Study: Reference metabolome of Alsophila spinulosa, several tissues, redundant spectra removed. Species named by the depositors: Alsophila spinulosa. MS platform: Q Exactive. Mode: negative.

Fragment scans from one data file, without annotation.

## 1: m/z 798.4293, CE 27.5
TALL [> 33 %]: 61.9884

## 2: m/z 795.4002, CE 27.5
TALL [> 33 %]: 59.0139; 141.0171
MEDIUM [8–33 %]: 255.2333; 397.1354
SHORT [≤ 8 %]: 675.3547; 89.0246; 337.2364; 437.1283; 277.2170; 71.0138; 653.3768; 101.0247

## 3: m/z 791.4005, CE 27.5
TALL [> 33 %]: 209.1194
MEDIUM [8–33 %]: 791.3994; 227.1293; 309.2057; 217.7747; 773.4061; 291.1979; 55.9095

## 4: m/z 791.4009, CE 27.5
TALL [> 33 %]: 209.1185; 291.1976
MEDIUM [8–33 %]: 227.1291
SHORT [≤ 8 %]: 253.0935; 293.2128; 705.3253; 59.0139; 61.9884; 791.3947; 92.1020; 78.9592; 300.8101; 71.0139; 86.0232; 282.0096; 332.3071; 427.0623; 433.0694; 136.8770

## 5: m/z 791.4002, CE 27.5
TALL [> 33 %]: 209.1184; 309.2081; 227.1296
MEDIUM [8–33 %]: 791.4057; 92.1005; 197.1189; 61.9884; 59.0139; 78.9591; 523.8680; 534.7293; 529.0753; 174.9693; 66.9398; 81.0534

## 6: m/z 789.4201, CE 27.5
TALL [> 33 %]: 78.9589; 152.9960; 789.4295; 61.9885; 92.1010
MEDIUM [8–33 %]: 207.1019; 674.9428; 770.4868; 209.1134; 135.0924; 85.8705

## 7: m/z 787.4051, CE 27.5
TALL [> 33 %]: 78.9593; 787.4095; 293.2120; 223.1350; 309.2086; 61.9883; 250.2091; 171.1028; 506.6823; 109.0303; 81.9942

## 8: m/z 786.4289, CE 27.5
TALL [> 33 %]: 61.9883

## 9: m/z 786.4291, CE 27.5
TALL [> 33 %]: 61.9883

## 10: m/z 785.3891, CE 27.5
TALL [> 33 %]: 78.9591; 92.1082; 152.9963
MEDIUM [8–33 %]: 61.9883; 485.1874; 112.9987

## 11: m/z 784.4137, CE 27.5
TALL [> 33 %]: 61.9884

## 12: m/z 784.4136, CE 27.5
TALL [> 33 %]: 61.9883

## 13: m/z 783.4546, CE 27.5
TALL [> 33 %]: 277.2177; 209.1187
MEDIUM [8–33 %]: 80.9652; 227.1294
SHORT [≤ 8 %]: 253.0930; 59.0138; 235.0829; 71.0137; 163.1130; 101.0245; 225.0080; 83.0503; 89.0242; 164.9861; 94.9809

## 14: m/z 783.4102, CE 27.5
TALL [> 33 %]: 277.2177; 783.4118; 80.9653
MEDIUM [8–33 %]: 209.1183; 78.9591; 233.1172; 94.9812; 79.9575; 61.9883; 82.9613; 227.1294; 225.0061
SHORT [≤ 8 %]: 189.1281; 740.8815; 291.7388; 706.9944; 59.0139; 85.8979; 69.0337; 65.9189

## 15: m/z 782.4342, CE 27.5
TALL [> 33 %]: 61.9883

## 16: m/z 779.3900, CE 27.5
TALL [> 33 %]: 779.3903; 80.9651; 225.0075
MEDIUM [8–33 %]: 164.9863; 94.9807; 79.9573; 197.1185; 148.9912; 255.2332; 152.9862; 71.0137; 78.9859; 134.9763
SHORT [≤ 8 %]: 106.9807; 523.1544; 206.9967; 92.1008; 122.9758; 85.0296; 125.0241; 101.0246; 78.9591

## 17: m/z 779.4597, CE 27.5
TALL [> 33 %]: 277.2177; 223.1342
MEDIUM [8–33 %]: 59.0138; 195.1390; 205.1245; 459.2273
SHORT [≤ 8 %]: 253.0937; 179.1441; 235.0825

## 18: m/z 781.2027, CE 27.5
TALL [> 33 %]: 96.9696; 78.9591
MEDIUM [8–33 %]: 439.0863

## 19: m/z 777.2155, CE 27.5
TALL [> 33 %]: 345.1096; 132.0455
MEDIUM [8–33 %]: 165.0431; 257.1298; 133.0533; 301.1198; 283.1088
SHORT [≤ 8 %]: 124.0766; 215.1190; 209.0331; 214.1237; 134.0612; 106.0662; 186.0923; 229.0987; 177.0431; 213.0667; 241.0983; 122.0612; 95.0375

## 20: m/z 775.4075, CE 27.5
TALL [> 33 %]: 277.2175; 737.4131; 197.1185
MEDIUM [8–33 %]: 225.1136; 739.4182; 721.4175; 207.1029; 278.2204; 179.1077
SHORT [≤ 8 %]: 71.0138; 695.4036; 59.0139; 61.9883; 69.0346; 101.0246; 198.1218; 461.2003; 171.1042; 253.0941; 531.5022; 125.0974; 296.8633

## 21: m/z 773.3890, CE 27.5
TALL [> 33 %]: 209.1188; 291.1978; 78.9591
MEDIUM [8–33 %]: 96.9600; 773.3948; 489.0387; 732.0266; 311.7209; 508.0949; 198.2446; 63.8906

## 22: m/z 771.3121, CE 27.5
TALL [> 33 %]: 116.9287
MEDIUM [8–33 %]: 99.9259
SHORT [≤ 8 %]: 116.9724

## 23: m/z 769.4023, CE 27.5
TALL [> 33 %]: 197.1185; 769.4024
SHORT [≤ 8 %]: 59.0138; 179.1075; 111.0816; 69.0345; 309.2067; 71.0139; 101.0245; 92.1079; 161.0966; 241.1083

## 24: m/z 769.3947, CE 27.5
TALL [> 33 %]: 277.2169; 223.1341; 195.1025
MEDIUM [8–33 %]: 737.4183; 769.3953; 361.3667; 545.7996; 75.8764

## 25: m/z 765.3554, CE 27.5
TALL [> 33 %]: 88.9881
MEDIUM [8–33 %]: 60.9931
SHORT [≤ 8 %]: 209.1186; 89.0245; 223.1346

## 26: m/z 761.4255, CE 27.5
TALL [> 33 %]: 78.9593; 255.2333
MEDIUM [8–33 %]: 152.9960; 254.0639; 82.0495

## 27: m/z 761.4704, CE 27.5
TALL [> 33 %]: 255.2333; 209.1189
SHORT [≤ 8 %]: 227.1296; 253.0927; 163.1131; 59.0140; 71.0140

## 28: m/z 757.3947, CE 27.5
TALL [> 33 %]: 277.2164; 207.1029; 721.4271
MEDIUM [8–33 %]: 656.2598; 253.0933; 78.9592; 116.9290; 356.7848; 217.9301; 314.3540; 88.9882; 158.0604; 109.1365; 61.9881; 138.0371

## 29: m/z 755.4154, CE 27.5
TALL [> 33 %]: 78.9593; 233.7406; 415.3403; 262.1173; 199.9930; 232.7828

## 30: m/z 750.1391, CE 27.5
TALL [> 33 %]: 96.9601; 408.0433; 95.9522; 74.9909
MEDIUM [8–33 %]: 79.9575
SHORT [≤ 8 %]: 135.0452; 179.0346; 80.9652; 166.0325; 591.8648; 662.0508; 138.9705; 101.0243; 59.0139

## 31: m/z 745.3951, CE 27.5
TALL [> 33 %]: 88.9882; 72.9933
MEDIUM [8–33 %]: 293.2140; 545.3789; 61.9885; 165.8329; 226.9090; 247.2119; 279.1709; 101.1293; 359.2110; 78.9595; 53.9673

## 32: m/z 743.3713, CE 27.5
TALL [> 33 %]: 88.9881
MEDIUM [8–33 %]: 60.9932
SHORT [≤ 8 %]: 89.0247

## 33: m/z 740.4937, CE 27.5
TALL [> 33 %]: 61.9884
MEDIUM [8–33 %]: 680.5072
SHORT [≤ 8 %]: 679.5042; 83.0502; 59.0139; 740.4948; 678.5008; 84.0537; 226.1636

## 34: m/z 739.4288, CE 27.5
TALL [> 33 %]: 277.2177
MEDIUM [8–33 %]: 183.1028; 59.0139; 165.0922; 253.0926
SHORT [≤ 8 %]: 78.9591; 71.0141; 92.1084; 89.0244; 153.0927

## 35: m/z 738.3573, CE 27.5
TALL [> 33 %]: 61.9883
SHORT [≤ 8 %]: 59.0138; 278.2213

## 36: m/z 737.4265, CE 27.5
TALL [> 33 %]: 255.2335; 737.4266; 209.1184
MEDIUM [8–33 %]: 80.9652; 227.1300; 99.0943; 154.0746; 74.9096; 344.1553; 91.0098
SHORT [≤ 8 %]: 66.0276

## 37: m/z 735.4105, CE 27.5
TALL [> 33 %]: 255.2333
MEDIUM [8–33 %]: 699.4409; 207.1033; 362.6835; 78.9590; 682.0289; 104.0954; 185.8249; 245.0484; 56.9857

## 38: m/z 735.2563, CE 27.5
TALL [> 33 %]: 96.9601
MEDIUM [8–33 %]: 150.0562; 470.1938; 263.1032; 245.0932
SHORT [≤ 8 %]: 202.0879; 283.0612; 112.0405; 161.0484; 487.1030; 159.0458; 637.2901; 426.1669; 219.1134; 607.2772; 79.9572; 175.0644

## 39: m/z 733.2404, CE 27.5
TALL [> 33 %]: 96.9601
MEDIUM [8–33 %]: 354.1464
SHORT [≤ 8 %]: 635.2725; 282.1252; 398.1724; 310.1564; 79.9574; 160.0646; 189.1041

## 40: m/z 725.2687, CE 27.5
TALL [> 33 %]: 354.1466; 635.2733; 398.1721
MEDIUM [8–33 %]: 282.1253; 160.0645; 310.1567; 336.1356; 189.1033; 294.1248; 161.0723; 215.0834
SHORT [≤ 8 %]: 122.0611; 406.1400; 173.0720; 362.1510; 535.2183; 213.1033; 267.1022; 188.0956; 59.0139; 187.0878

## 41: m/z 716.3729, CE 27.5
TALL [> 33 %]: 61.9883
SHORT [≤ 8 %]: 59.0139; 255.2330; 398.1386; 399.1399

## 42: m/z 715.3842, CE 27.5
TALL [> 33 %]: 251.7115; 156.3717; 81.8003; 96.7788; 78.9593; 50.2410

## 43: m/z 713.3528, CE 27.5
TALL [> 33 %]: 152.9959; 279.2337; 78.9592; 397.1345
MEDIUM [8–33 %]: 713.3532; 209.1173; 61.9884; 516.7167; 96.9532; 66.0447; 123.1522

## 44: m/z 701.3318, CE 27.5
TALL [> 33 %]: 223.1344; 701.3270; 78.9588
MEDIUM [8–33 %]: 211.1343; 291.1971; 200.2004; 195.1211; 383.9823; 142.8762; 227.9848; 162.8866

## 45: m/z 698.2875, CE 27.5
TALL [> 33 %]: 61.9883
SHORT [≤ 8 %]: 59.0137

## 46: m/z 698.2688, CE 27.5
TALL [> 33 %]: 354.1463; 635.2733; 398.1726
MEDIUM [8–33 %]: 282.1252; 160.0642; 310.1560; 294.1252; 189.1035; 336.1356; 161.0722
SHORT [≤ 8 %]: 535.2184; 122.0608; 173.0716; 215.0829; 406.1397; 362.1516; 267.1009; 188.0959; 192.0541; 380.1629; 85.0296; 159.0566

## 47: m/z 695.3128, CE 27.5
TALL [> 33 %]: 59.0138
MEDIUM [8–33 %]: 695.3132
SHORT [≤ 8 %]: 78.9589

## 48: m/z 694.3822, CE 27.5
TALL [> 33 %]: 61.9883
SHORT [≤ 8 %]: 305.1762; 307.1920; 78.9592

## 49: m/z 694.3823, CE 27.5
TALL [> 33 %]: 61.9883
SHORT [≤ 8 %]: 305.1763; 323.1868; 78.9594

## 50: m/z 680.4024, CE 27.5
TALL [> 33 %]: 61.9883

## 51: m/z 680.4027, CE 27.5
TALL [> 33 %]: 61.9883

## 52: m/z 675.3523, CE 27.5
TALL [> 33 %]: 59.0139; 78.9591; 61.9884; 501.4773; 341.3918; 280.2312; 241.7358

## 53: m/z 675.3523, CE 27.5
TALL [> 33 %]: 59.0139; 152.9955; 61.9884; 675.3548; 278.8467; 232.2710; 381.1720; 121.0026; 152.0564

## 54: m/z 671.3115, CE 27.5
TALL [> 33 %]: 116.9286
MEDIUM [8–33 %]: 99.9259

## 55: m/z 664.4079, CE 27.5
TALL [> 33 %]: 61.9883

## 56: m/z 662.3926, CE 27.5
TALL [> 33 %]: 61.9883

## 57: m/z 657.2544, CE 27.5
TALL [> 33 %]: 420.1552; 376.1283; 428.1227; 557.2054; 472.1473
MEDIUM [8–33 %]: 356.1379; 332.1393; 212.0599; 160.0644; 354.1470; 255.0756; 150.0692; 318.1251; 330.1250; 495.3698; 358.1179; 572.2055
SHORT [≤ 8 %]: 304.1071; 59.0138; 307.0700; 173.0721; 212.0946

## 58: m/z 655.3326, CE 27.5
TALL [> 33 %]: 59.0139; 141.0171
SHORT [≤ 8 %]: 116.9286; 96.9934

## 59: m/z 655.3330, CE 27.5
TALL [> 33 %]: 59.0139; 116.9286; 141.0170
SHORT [≤ 8 %]: 96.9934; 99.9261

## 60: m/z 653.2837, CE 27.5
TALL [> 33 %]: 354.1463; 398.1724
MEDIUM [8–33 %]: 282.1250; 160.0643; 310.1563; 336.1361; 189.1033; 294.1254; 161.0722
SHORT [≤ 8 %]: 122.0611; 380.1613; 215.0830; 173.0722; 308.1411; 187.0878; 267.1015; 188.0963; 154.0875; 561.2718; 172.0643; 186.0799; 394.1782

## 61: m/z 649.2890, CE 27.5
TALL [> 33 %]: 294.1252; 412.1882; 173.0720
MEDIUM [8–33 %]: 649.2885
SHORT [≤ 8 %]: 204.0544; 172.0646; 549.2340; 336.1362; 345.1361; 85.0293; 225.0665; 346.1204; 347.1281; 279.1023; 96.9603

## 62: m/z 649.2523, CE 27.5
TALL [> 33 %]: 229.0619; 203.0828; 410.1363; 247.0724
MEDIUM [8–33 %]: 412.1524; 201.0669; 231.0778; 175.0877; 188.0731
SHORT [≤ 8 %]: 227.0827; 136.0766; 249.0886; 649.2438; 189.0662; 228.0541; 188.0587; 283.1350; 59.0139; 147.0927; 160.0642; 454.2008; 145.0774

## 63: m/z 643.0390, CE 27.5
TALL [> 33 %]: 59.0139; 217.0033; 201.0259; 359.0154
MEDIUM [8–33 %]: 174.9925; 343.0371
SHORT [≤ 8 %]: 157.0361; 159.0149; 92.1080
